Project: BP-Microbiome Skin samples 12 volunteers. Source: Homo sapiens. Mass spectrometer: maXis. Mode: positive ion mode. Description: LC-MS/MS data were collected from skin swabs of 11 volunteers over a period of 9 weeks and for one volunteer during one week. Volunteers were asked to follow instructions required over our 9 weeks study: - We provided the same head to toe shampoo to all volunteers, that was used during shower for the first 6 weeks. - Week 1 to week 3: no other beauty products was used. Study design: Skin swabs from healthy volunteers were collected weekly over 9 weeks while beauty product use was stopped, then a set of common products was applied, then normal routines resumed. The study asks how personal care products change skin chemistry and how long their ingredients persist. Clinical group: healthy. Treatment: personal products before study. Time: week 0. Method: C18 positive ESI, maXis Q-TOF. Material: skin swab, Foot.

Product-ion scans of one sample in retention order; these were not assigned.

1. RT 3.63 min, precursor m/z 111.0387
Dominant (above 50% of base peak):
96.007 / 97.028 / 99.013

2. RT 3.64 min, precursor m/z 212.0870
Dominant (above 50% of base peak):
107.083 / 126.102 / 130.087 / 135.113 / 141.096 / 149.061 / 172.973 / 209.091 / 212.091
Major (20-50%):
151.983 / 177.163 / 183.153 / 195.943 / 197.164

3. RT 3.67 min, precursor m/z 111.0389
Dominant (above 50% of base peak):
88.021 / 99.012
Major (20-50%):
79.017 / 87.004 / 97.029 / 106.018 / 108.019
Minor (5-20%):
99.941 / 100.028

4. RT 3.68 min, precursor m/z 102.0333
Dominant (above 50% of base peak):
87.990 / 88.024 / 89.024 / 97.027

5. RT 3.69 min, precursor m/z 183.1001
Dominant (above 50% of base peak):
95.086 / 97.972 / 141.956 / 143.958 / 149.078 / 151.070 / 152.064 / 159.989 / 161.969 / 177.983
Major (20-50%):
113.960 / 121.060 / 160.070 / 165.132

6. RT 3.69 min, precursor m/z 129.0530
Dominant (above 50% of base peak):
129.053
Major (20-50%):
93.018 / 105.009 / 111.044

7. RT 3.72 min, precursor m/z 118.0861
Dominant (above 50% of base peak):
118.085
Major (20-50%):
116.965 / 118.102
Minor (5-20%):
118.482

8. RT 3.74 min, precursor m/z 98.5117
Dominant (above 50% of base peak):
79.016 / 88.021 / 96.006 / 97.011

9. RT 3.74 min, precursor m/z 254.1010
Dominant (above 50% of base peak):
172.041 / 172.097 / 184.157 / 254.103
Major (20-50%):
89.060 / 112.075 / 130.020 / 137.017 / 170.048 / 171.053 / 177.102 / 195.137 / 209.180 / 214.987

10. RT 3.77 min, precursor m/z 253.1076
Dominant (above 50% of base peak):
170.047 / 177.103
Major (20-50%):
101.094 / 172.045 / 172.098 / 253.104
Minor (5-20%):
111.088 / 125.107 / 154.034 / 155.017 / 167.129 / 171.048 / 186.165 / 223.057

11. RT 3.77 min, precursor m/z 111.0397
Dominant (above 50% of base peak):
97.031 / 99.012
Major (20-50%):
88.020 / 89.024 / 92.912 / 96.013
Minor (5-20%):
97.088 / 99.048 / 100.957

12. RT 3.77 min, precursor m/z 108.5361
Dominant (above 50% of base peak):
87.003 / 96.008 / 97.023

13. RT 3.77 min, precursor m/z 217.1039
Dominant (above 50% of base peak):
217.106
Major (20-50%):
99.120 / 109.067 / 110.037 / 155.067 / 158.973 / 172.939 / 177.982 / 181.080 / 183.097 / 198.103 / 200.129
Minor (5-20%):
161.025 / 173.039

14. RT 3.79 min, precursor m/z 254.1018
Dominant (above 50% of base peak):
170.048 / 172.095 / 254.102
Major (20-50%):
165.094 / 167.131 / 177.047 / 177.102 / 178.096 / 185.154 / 186.106 / 192.092 / 194.993 / 195.043 / 235.140

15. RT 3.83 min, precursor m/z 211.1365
Dominant (above 50% of base peak):
105.034 / 130.086 / 134.882 / 135.116 / 137.054 / 175.092 / 178.083 / 178.994 / 179.052 / 193.049 / 193.127 / 194.042 / 195.115 / 207.032

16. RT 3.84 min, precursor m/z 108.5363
Dominant (above 50% of base peak):
91.023 / 96.007 / 98.018 / 98.991

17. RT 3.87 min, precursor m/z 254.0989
Dominant (above 50% of base peak):
170.046 / 172.095 / 239.151 / 254.102
Major (20-50%):
87.045 / 89.058 / 119.084 / 153.017 / 155.022 / 168.129 / 191.093 / 193.906 / 218.129 / 241.078

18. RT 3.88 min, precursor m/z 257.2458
Dominant (above 50% of base peak):
257.244
Major (20-50%):
133.104 / 239.147
Minor (5-20%):
89.060 / 103.075 / 123.043 / 128.086 / 133.085 / 137.127 / 151.119 / 167.887 / 191.178 / 238.246 / 248.076

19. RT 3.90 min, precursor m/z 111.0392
Dominant (above 50% of base peak):
88.023 / 99.013
Major (20-50%):
79.018 / 87.003 / 97.031 / 100.016 / 100.034 / 101.007 / 111.042

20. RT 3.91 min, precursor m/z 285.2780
Dominant (above 50% of base peak):
285.280
Major (20-50%):
90.972 / 125.098 / 142.025 / 143.103 / 189.095 / 199.173 / 201.232 / 213.910 / 217.223 / 238.164 / 256.116 / 267.139 / 282.872

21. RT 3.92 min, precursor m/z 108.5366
Dominant (above 50% of base peak):
97.513 / 98.511 / 105.521
Major (20-50%):
87.002 / 95.509 / 96.511
Minor (5-20%):
98.754

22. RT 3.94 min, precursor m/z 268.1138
Dominant (above 50% of base peak):
126.093 / 186.112 / 189.016 / 192.018 / 251.131 / 268.115
Major (20-50%):
83.081 / 85.028 / 115.075 / 131.973 / 202.088 / 209.114 / 250.124 / 250.190

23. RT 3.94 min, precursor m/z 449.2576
Dominant (above 50% of base peak):
89.056 / 125.095 / 146.957 / 149.057 / 228.133 / 290.025 / 345.065 / 352.049 / 379.246 / 387.177 / 390.851 / 403.069 / 411.272 / 441.220

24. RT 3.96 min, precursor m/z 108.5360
Dominant (above 50% of base peak):
87.005 / 89.968 / 96.011 / 98.014
Minor (5-20%):
82.882

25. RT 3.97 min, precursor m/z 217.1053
Dominant (above 50% of base peak):
158.085 / 217.105
Major (20-50%):
115.976 / 123.041 / 144.080 / 144.104 / 159.972 / 166.994 / 170.190 / 175.082 / 177.153 / 183.035 / 199.996
Minor (5-20%):
202.925

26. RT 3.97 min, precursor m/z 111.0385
Dominant (above 50% of base peak):
79.015 / 87.008 / 88.025
Major (20-50%):
97.029 / 99.015 / 102.036

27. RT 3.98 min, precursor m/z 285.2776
Dominant (above 50% of base peak):
103.073 / 114.092 / 135.090 / 137.959 / 139.110 / 150.017 / 159.136 / 201.091 / 209.189 / 214.189 / 215.083 / 225.109 / 226.107 / 253.253

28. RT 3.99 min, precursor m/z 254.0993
Dominant (above 50% of base peak):
254.100
Major (20-50%):
85.101 / 97.993 / 186.119 / 212.042 / 213.120 / 213.224 / 215.092 / 232.031 / 237.924
Minor (5-20%):
169.190 / 178.101 / 212.137 / 216.936

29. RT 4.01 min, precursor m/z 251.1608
Dominant (above 50% of base peak):
251.162
Major (20-50%):
83.023 / 101.053 / 132.099 / 137.131 / 160.027 / 172.125 / 175.087 / 184.077 / 191.126 / 206.915 / 210.894 / 233.148 / 234.156

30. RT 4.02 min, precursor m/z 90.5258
Dominant (above 50% of base peak):
88.024
Major (20-50%):
79.017 / 90.527
Minor (5-20%):
79.637

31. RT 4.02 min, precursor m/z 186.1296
Dominant (above 50% of base peak):
78.003 / 101.055 / 113.064 / 127.090 / 145.104 / 163.113
Major (20-50%):
99.060 / 149.132 / 165.124 / 166.981 / 172.023 / 181.125 / 182.127 / 186.131

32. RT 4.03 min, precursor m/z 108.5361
Dominant (above 50% of base peak):
98.513
Major (20-50%):
87.004 / 87.943 / 89.506
Minor (5-20%):
89.744 / 98.606

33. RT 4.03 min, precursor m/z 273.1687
Dominant (above 50% of base peak):
171.104 / 230.173 / 273.170
Major (20-50%):
82.028 / 97.097 / 125.095 / 152.116 / 167.074 / 175.113 / 193.160 / 197.134 / 213.007 / 225.982 / 257.232

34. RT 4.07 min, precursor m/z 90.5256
Dominant (above 50% of base peak):
88.023
Major (20-50%):
79.070
Minor (5-20%):
79.111

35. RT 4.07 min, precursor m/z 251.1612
Dominant (above 50% of base peak):
125.102 / 127.113 / 135.104 / 175.134 / 251.160
Major (20-50%):
97.064 / 99.046 / 133.967 / 149.093 / 169.061 / 209.108 / 211.119 / 215.145 / 229.943

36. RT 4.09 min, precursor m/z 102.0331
Dominant (above 50% of base peak):
79.017 / 88.023 / 89.024 / 97.027 / 100.030
Major (20-50%):
84.960

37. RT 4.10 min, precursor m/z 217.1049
Dominant (above 50% of base peak):
217.107
Major (20-50%):
97.098 / 111.117 / 130.085 / 133.063 / 135.116 / 137.127 / 156.089 / 172.101 / 176.960 / 188.112 / 199.132 / 202.091 / 203.039

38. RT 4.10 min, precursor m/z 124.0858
Dominant (above 50% of base peak):
124.084
Major (20-50%):
105.003 / 106.989

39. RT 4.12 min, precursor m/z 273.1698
Dominant (above 50% of base peak):
103.079 / 125.109 / 145.120 / 189.128 / 214.210 / 217.059 / 217.138 / 245.064 / 257.245
Major (20-50%):
263.284 / 263.703

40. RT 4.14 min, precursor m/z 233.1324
Dominant (above 50% of base peak):
184.061 / 233.129
Major (20-50%):
91.054 / 105.073 / 150.995 / 172.096 / 173.099 / 174.081 / 177.100 / 202.065 / 203.104 / 206.041 / 218.111
Minor (5-20%):
145.966

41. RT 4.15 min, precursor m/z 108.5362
Dominant (above 50% of base peak):
87.004 / 98.010 / 99.953

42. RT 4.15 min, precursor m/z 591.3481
Dominant (above 50% of base peak):
278.190
Major (20-50%):
173.075 / 173.115 / 233.131 / 279.223 / 295.187 / 304.155 / 349.194 / 393.146 / 411.312 / 419.228 / 452.938 / 463.949 / 485.167

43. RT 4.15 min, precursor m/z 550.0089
Dominant (above 50% of base peak):
133.090 / 240.085 / 385.189 / 526.989 / 527.985
Major (20-50%):
181.053 / 249.101 / 255.164 / 269.141 / 328.205 / 428.909 / 534.018 / 547.953 / 548.287

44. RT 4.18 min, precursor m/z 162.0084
Dominant (above 50% of base peak):
80.945 / 84.960 / 105.032 / 125.986 / 162.010
Major (20-50%):
92.027 / 107.046 / 129.987 / 143.994 / 148.904

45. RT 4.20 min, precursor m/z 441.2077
Dominant (above 50% of base peak):
109.096 / 172.099 / 209.076 / 212.097 / 216.105 / 272.180 / 284.154 / 323.185 / 360.273 / 375.266 / 400.268 / 420.197 / 424.327 / 439.280

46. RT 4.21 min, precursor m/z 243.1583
Dominant (above 50% of base peak):
197.115 / 226.177
Major (20-50%):
123.076 / 125.093 / 151.080 / 179.111 / 183.102 / 183.175 / 185.028 / 207.109 / 222.022 / 229.094 / 237.091 / 240.113

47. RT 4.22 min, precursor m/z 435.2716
Dominant (above 50% of base peak):
171.099 / 173.081 / 213.116 / 231.131 / 269.138 / 294.136 / 315.113 / 335.101 / 349.224 / 382.256 / 401.213 / 402.243 / 433.258
Major (20-50%):
209.076

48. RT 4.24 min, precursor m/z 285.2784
Dominant (above 50% of base peak):
237.164 / 285.277
Major (20-50%):
99.078 / 103.075 / 159.141 / 161.027 / 165.094 / 186.776 / 215.209 / 223.205 / 225.068 / 225.157 / 232.125 / 269.827

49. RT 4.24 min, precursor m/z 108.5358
Dominant (above 50% of base peak):
89.009 / 94.976 / 96.011 / 97.031 / 98.014

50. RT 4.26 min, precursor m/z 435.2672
Dominant (above 50% of base peak):
266.091 / 433.085 / 435.266
Major (20-50%):
142.070 / 199.095 / 207.100 / 258.877 / 299.121 / 314.880 / 319.149 / 342.797 / 382.972 / 387.110 / 425.745

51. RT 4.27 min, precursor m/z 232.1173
Dominant (above 50% of base peak):
147.116 / 172.102
Major (20-50%):
102.950 / 171.101 / 173.094 / 176.077 / 209.968 / 213.968
Minor (5-20%):
174.010 / 199.221

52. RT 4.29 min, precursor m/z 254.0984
Dominant (above 50% of base peak):
172.097 / 254.097
Major (20-50%):
81.947 / 93.068 / 97.068 / 111.119 / 131.013 / 198.926 / 214.000 / 214.105 / 231.946 / 243.094
Minor (5-20%):
135.965 / 239.140

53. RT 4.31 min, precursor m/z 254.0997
Dominant (above 50% of base peak):
162.091 / 172.096 / 254.099
Major (20-50%):
105.032 / 111.119 / 161.060 / 175.150 / 185.149 / 186.111 / 190.994 / 213.924 / 214.990 / 236.134
Minor (5-20%):
161.123

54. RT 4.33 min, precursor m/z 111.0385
Dominant (above 50% of base peak):
79.017 / 88.024 / 96.011 / 97.029 / 99.016 / 111.038
Major (20-50%):
98.914 / 99.064 / 106.034 / 106.902

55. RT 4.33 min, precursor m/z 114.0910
Dominant (above 50% of base peak):
114.091
Minor (5-20%):
96.076

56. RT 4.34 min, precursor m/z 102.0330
Dominant (above 50% of base peak):
88.022 / 97.033
Major (20-50%):
79.016
Minor (5-20%):
90.938

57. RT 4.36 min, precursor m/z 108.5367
Dominant (above 50% of base peak):
87.005 / 95.013 / 95.961 / 96.007 / 97.029 / 98.010
Major (20-50%):
102.932

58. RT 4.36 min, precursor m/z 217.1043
Dominant (above 50% of base peak):
181.165 / 201.154 / 217.107
Major (20-50%):
90.980 / 111.117 / 127.113 / 135.923 / 151.939 / 177.145 / 191.090

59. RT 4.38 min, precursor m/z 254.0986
Dominant (above 50% of base peak):
172.095
Major (20-50%):
109.100 / 110.895 / 161.108 / 171.968 / 173.104 / 181.128 / 183.032 / 196.974 / 235.145 / 236.938 / 236.978 / 239.146 / 252.232

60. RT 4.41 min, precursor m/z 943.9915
Dominant (above 50% of base peak):
544.199 / 758.958 / 943.982
Major (20-50%):
163.100 / 266.052 / 366.240 / 409.082 / 514.149 / 652.851 / 695.737 / 758.082 / 779.589 / 831.913 / 914.614

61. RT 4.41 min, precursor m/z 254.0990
Dominant (above 50% of base peak):
139.117 / 170.042 / 172.098 / 203.103 / 211.992 / 254.098
Major (20-50%):
85.097 / 87.045 / 119.047 / 173.091 / 224.162 / 235.188 / 239.057 / 245.069

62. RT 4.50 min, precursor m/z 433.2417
Dominant (above 50% of base peak):
125.095 / 227.127 / 227.922 / 245.140 / 289.927
Major (20-50%):
97.101 / 107.044 / 151.109 / 171.104 / 189.109 / 217.155 / 354.186 / 415.196 / 416.235

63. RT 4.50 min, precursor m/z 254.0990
Dominant (above 50% of base peak):
172.098
Major (20-50%):
87.043 / 135.113 / 154.019 / 173.130 / 193.005 / 194.084 / 195.985 / 211.105 / 212.016 / 212.905 / 226.086 / 230.034 / 239.149

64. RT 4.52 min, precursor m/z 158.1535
Dominant (above 50% of base peak):
158.151
Major (20-50%):
100.072
Minor (5-20%):
141.954 / 146.960

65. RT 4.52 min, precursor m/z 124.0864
Dominant (above 50% of base peak):
124.083
Major (20-50%):
88.034 / 101.027 / 105.937 / 105.955

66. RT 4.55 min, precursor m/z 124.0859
Dominant (above 50% of base peak):
124.087
Major (20-50%):
82.024 / 91.021 / 106.966 / 107.065
Minor (5-20%):
87.945

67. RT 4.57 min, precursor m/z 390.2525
Dominant (above 50% of base peak):
390.249
Major (20-50%):
149.018 / 208.956 / 217.085 / 279.094 / 279.183 / 285.113 / 307.196 / 309.066 / 309.160 / 344.669 / 363.851 / 372.321
Minor (5-20%):
329.015

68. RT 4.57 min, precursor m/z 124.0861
Dominant (above 50% of base peak):
124.085
Major (20-50%):
115.017
Minor (5-20%):
106.995

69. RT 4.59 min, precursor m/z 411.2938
Dominant (above 50% of base peak):
89.060 / 129.129 / 133.084 / 177.110 / 327.208 / 411.291
Major (20-50%):
120.939 / 173.150 / 179.159 / 187.113 / 199.042 / 217.181 / 378.248 / 385.173

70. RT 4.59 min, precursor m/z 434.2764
Dominant (above 50% of base peak):
434.280
Minor (5-20%):
111.042 / 137.096 / 158.047 / 173.128 / 225.065 / 231.127 / 251.028 / 253.079 / 268.838 / 307.109 / 372.260 / 391.366 / 432.379

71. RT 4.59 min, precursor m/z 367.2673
Dominant (above 50% of base peak):
89.057 / 107.054 / 133.088 / 137.061 / 143.996 / 173.153 / 177.109 / 219.143 / 220.965 / 288.082 / 307.164 / 325.118 / 349.194 / 365.232

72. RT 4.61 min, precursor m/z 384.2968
Dominant (above 50% of base peak):
107.089 / 229.010 / 367.268 / 382.222
Major (20-50%):
91.050 / 93.068 / 99.078 / 175.132 / 177.113 / 228.078 / 283.172 / 368.280 / 369.278 / 370.288

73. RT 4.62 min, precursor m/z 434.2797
Dominant (above 50% of base peak):
434.275
Major (20-50%):
118.976 / 132.065 / 132.994 / 161.093 / 222.959 / 229.124 / 251.128 / 263.123 / 287.185 / 295.184 / 316.184 / 401.247 / 416.169

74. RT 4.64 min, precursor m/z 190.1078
Dominant (above 50% of base peak):
115.083 / 125.098 / 129.978 / 130.085 / 148.097 / 167.967 / 172.955 / 187.998 / 190.109
Major (20-50%):
87.045 / 148.940 / 148.974 / 179.079

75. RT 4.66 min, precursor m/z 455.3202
Dominant (above 50% of base peak):
129.127 / 173.153 / 272.143 / 319.170 / 455.318
Major (20-50%):
130.125 / 131.075 / 133.085 / 134.087 / 177.105 / 217.180 / 305.230 / 309.195 / 397.196

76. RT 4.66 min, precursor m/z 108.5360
Dominant (above 50% of base peak):
78.001 / 105.015
Major (20-50%):
98.987

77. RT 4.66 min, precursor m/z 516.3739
Dominant (above 50% of base peak):
499.343 / 516.374
Major (20-50%):
89.059 / 133.085 / 177.111
Minor (5-20%):
107.085 / 173.156 / 217.174 / 221.139 / 221.163 / 222.143 / 279.223 / 479.265 / 500.344

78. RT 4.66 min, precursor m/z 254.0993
Dominant (above 50% of base peak):
87.045 / 172.094
Major (20-50%):
88.046 / 149.134 / 166.089 / 173.088 / 185.087 / 187.114 / 202.099 / 237.174 / 239.149 / 254.100
Minor (5-20%):
187.018 / 197.080

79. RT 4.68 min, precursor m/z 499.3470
Dominant (above 50% of base peak):
85.101 / 89.060 / 129.136 / 133.084 / 134.087 / 163.036 / 173.150 / 225.113 / 263.093 / 324.187 / 391.023 / 401.104 / 482.128 / 499.345

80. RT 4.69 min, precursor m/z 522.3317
Dominant (above 50% of base peak):
507.502 / 522.330
Major (20-50%):
125.098 / 147.128 / 189.122 / 221.193 / 262.958 / 288.088 / 443.155 / 466.062 / 491.096 / 498.495 / 498.995 / 520.283

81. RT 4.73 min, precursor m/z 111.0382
Dominant (above 50% of base peak):
87.003 / 97.028 / 98.008 / 99.012
Major (20-50%):
79.017 / 88.021 / 94.039 / 100.010 / 111.038
Minor (5-20%):
101.124 / 101.970

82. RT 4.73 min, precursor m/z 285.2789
Dominant (above 50% of base peak):
240.232
Major (20-50%):
109.108 / 114.053 / 125.100 / 126.981 / 135.130 / 153.125 / 158.968 / 165.124 / 188.161 / 241.230 / 266.181 / 269.134 / 283.120

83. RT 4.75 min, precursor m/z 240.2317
Dominant (above 50% of base peak):
240.233
Minor (5-20%):
98.969 / 109.100 / 129.047 / 137.141 / 139.077 / 149.095 / 151.056 / 179.076 / 193.923 / 198.103 / 209.137 / 221.119 / 223.119

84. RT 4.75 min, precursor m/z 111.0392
Dominant (above 50% of base peak):
88.023 / 96.008 / 97.027
Major (20-50%):
91.025 / 97.004 / 99.013 / 100.028 / 111.038

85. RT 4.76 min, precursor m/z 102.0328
Dominant (above 50% of base peak):
79.016 / 88.022 / 97.027 / 98.030
Major (20-50%):
84.959 / 91.000 / 91.025 / 96.949 / 100.030

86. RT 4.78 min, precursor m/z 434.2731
Dominant (above 50% of base peak):
139.044 / 166.135 / 201.083 / 205.129 / 218.911 / 240.230 / 254.961 / 269.119 / 295.197 / 371.164 / 390.218 / 401.207 / 415.265 / 417.263

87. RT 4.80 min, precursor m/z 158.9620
Dominant (above 50% of base peak):
87.943 / 97.965 / 99.949 / 131.973 / 143.082

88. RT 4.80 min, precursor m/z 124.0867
Dominant (above 50% of base peak):
82.021 / 97.027 / 100.031 / 124.088
Major (20-50%):
82.884 / 86.963 / 92.029
Minor (5-20%):
80.021

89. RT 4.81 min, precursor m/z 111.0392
Dominant (above 50% of base peak):
79.017 / 88.025 / 99.014 / 102.036
Major (20-50%):
77.999 / 82.985 / 97.032 / 100.033 / 104.030 / 109.038
Minor (5-20%):
92.104 / 103.063

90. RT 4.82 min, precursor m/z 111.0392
Dominant (above 50% of base peak):
88.024 / 91.027 / 97.031 / 99.012 / 100.026 / 102.034

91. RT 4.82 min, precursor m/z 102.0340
Dominant (above 50% of base peak):
88.023
Major (20-50%):
79.017 / 79.037 / 84.958 / 91.001 / 97.028 / 97.111 / 99.021
Minor (5-20%):
79.095 / 91.044 / 100.012 / 100.086
